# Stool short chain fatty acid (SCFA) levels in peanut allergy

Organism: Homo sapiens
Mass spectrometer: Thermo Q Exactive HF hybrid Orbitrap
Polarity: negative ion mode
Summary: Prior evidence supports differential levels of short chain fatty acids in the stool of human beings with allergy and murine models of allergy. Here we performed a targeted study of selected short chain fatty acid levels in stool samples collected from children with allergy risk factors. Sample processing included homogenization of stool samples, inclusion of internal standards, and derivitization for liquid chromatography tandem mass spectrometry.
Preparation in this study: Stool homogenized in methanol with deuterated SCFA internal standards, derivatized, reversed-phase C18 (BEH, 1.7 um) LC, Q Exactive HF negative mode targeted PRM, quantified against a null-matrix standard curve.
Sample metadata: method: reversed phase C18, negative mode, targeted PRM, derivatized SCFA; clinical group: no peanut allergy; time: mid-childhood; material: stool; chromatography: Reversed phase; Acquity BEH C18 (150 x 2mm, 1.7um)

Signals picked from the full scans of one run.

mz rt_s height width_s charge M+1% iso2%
221.9032 489 7.7e3 2 - - -
176.9515 489 7.2e3 2 - - -
275.9062 489 6.6e3 2 - - -
297.9009 489 5.9e3 2 - - -
298.8874 489 5.5e3 2 - - -
171.0268 489 5.2e3 2 - - -
469.9134 489 4.2e3 2 - - -
265.1092 490 1.5e4 3 - - -
254.9266 490 9.4e3 2 - - -
162.9814 490 8.1e3 3 - - -
157.8717 490 7.9e3 1 - - -
288.9368 490 7.7e3 2 - - -
401.8858 490 7.0e3 2 - - -
193.9318 490 6.7e3 2 - - -
368.0539 490 6.5e3 1 - - -
308.9166 490 1.7e4 4 - - -
230.7662 490 1.1e4 3 - - -
361.0825 490 1.1e4 2 - - -
228.9023 490 1.0e4 3 - - -
185.0813 490 8.0e3 4 - - -
349.9723 490 1.5e4 2 - - -
436.0221 490 1.5e4 2 - - -
427.9887 490 1.5e4 2 - - -
400.0146 491 2.0e4 4 - - -
368.0347 491 1.5e4 2 - - -
375.8783 491 1.4e4 3 - - -
324.0878 491 1.9e4 1 - - -
366.0354 491 1.9e4 2 - - -
317.0038 491 2.0e4 4 - - -
300.9322 492 2.4e4 2 - - -
262.9120 492 2.1e4 7 - - -
196.9406 492 2.0e4 6 - - -
420.0126 492 2.0e4 3 - - -
354.1675 493 1.9e4 3 - - -
301.1235 493 2.5e4 4 - - -
403.1014 493 2.3e4 3 - - -
199.0584 493 2.0e4 8 - - -
252.9164 493 2.4e4 62 - - -
254.9170 493 2.4e4 7 - - -
322.9747 494 2.4e4 3 - - -
352.1517 494 2.3e4 5 - - -
365.8840 494 2.3e4 4 - - -
326.0094 494 2.4e4 3 - - -
332.9223 494 2.4e4 2 - - -
356.9823 495 2.0e4 4 - - -
343.9064 495 1.9e4 40 - - -
199.0067 495 1.7e4 27 - - -
226.9971 495 1.7e4 17 - - -
165.0186 495 2.2e4 31 - - -
216.9368 495 9.3e3 2 - - -
272.8992 496 1.7e4 27 - - -
246.8865 496 1.4e4 60 - - -
442.8945 496 1.3e4 61 - - -
396.9957 496 1.1e4 1 - - -
359.8716 496 8.0e3 5 - - -
292.9871 496 5.7e3 29 - - -
248.9189 496 1.2e4 36 - - -
182.9880 496 1.0e4 2 - - -
226.9179 496 9.6e3 17 - - -
214.1072 496 8.8e3 5 - - -
368.8900 496 1.3e4 59 - - -
296.8905 496 7.8e3 2 - - -
377.8443 496 7.5e3 6 - - -
367.9068 496 6.7e3 3 - - -
232.9350 497 1.7e4 59 - - -
197.9398 497 1.1e4 50 - - -
226.9275 497 8.1e3 59 - - -
266.9104 497 6.3e3 57 - - -
166.0139 497 4.5e3 2 - - -
154.9274 497 1.4e4 61 - - -
365.8894 497 8.0e3 5 - - -
244.9855 497 6.4e3 34 - - -
180.9293 497 6.4e3 24 - - -
208.9343 497 2.0e4 60 - - -
201.9320 497 9.0e3 17 - - -
298.9432 497 3.7e3 4 - - -
248.9001 497 5.8e3 21 - - -
403.8786 498 9.3e3 59 - - -
388.8792 498 4.3e3 3 - - -
183.9126 498 4.2e3 2 - - -
201.1129 498 1.3e4 25 - - -
174.9958 498 5.6e3 4 - - -
156.9245 498 4.4e3 23 - - -
157.8717 498 7.8e3 9 - - -
172.9819 498 4.1e3 4 - - -
309.8799 499 8.4e3 57 - - -
286.9702 499 4.2e3 6 - - -
319.8881 499 4.0e3 8 - - -
199.9394 499 3.8e3 6 - - -
197.9227 499 2.6e4 60 - - -
304.9179 499 7.0e3 3 - - -
296.9818 499 5.3e3 6 - - -
327.1276 499 3.7e3 3 - - -
290.8989 499 4.7e3 56 - - -
207.8779 499 3.9e3 4 - - -
313.1121 499 8.8e3 4 - - -
322.9046 499 7.0e3 59 - - -
156.8941 499 5.1e3 49 - - -
207.9757 499 5.1e3 2 - - -
299.0267 499 4.4e3 3 - - -
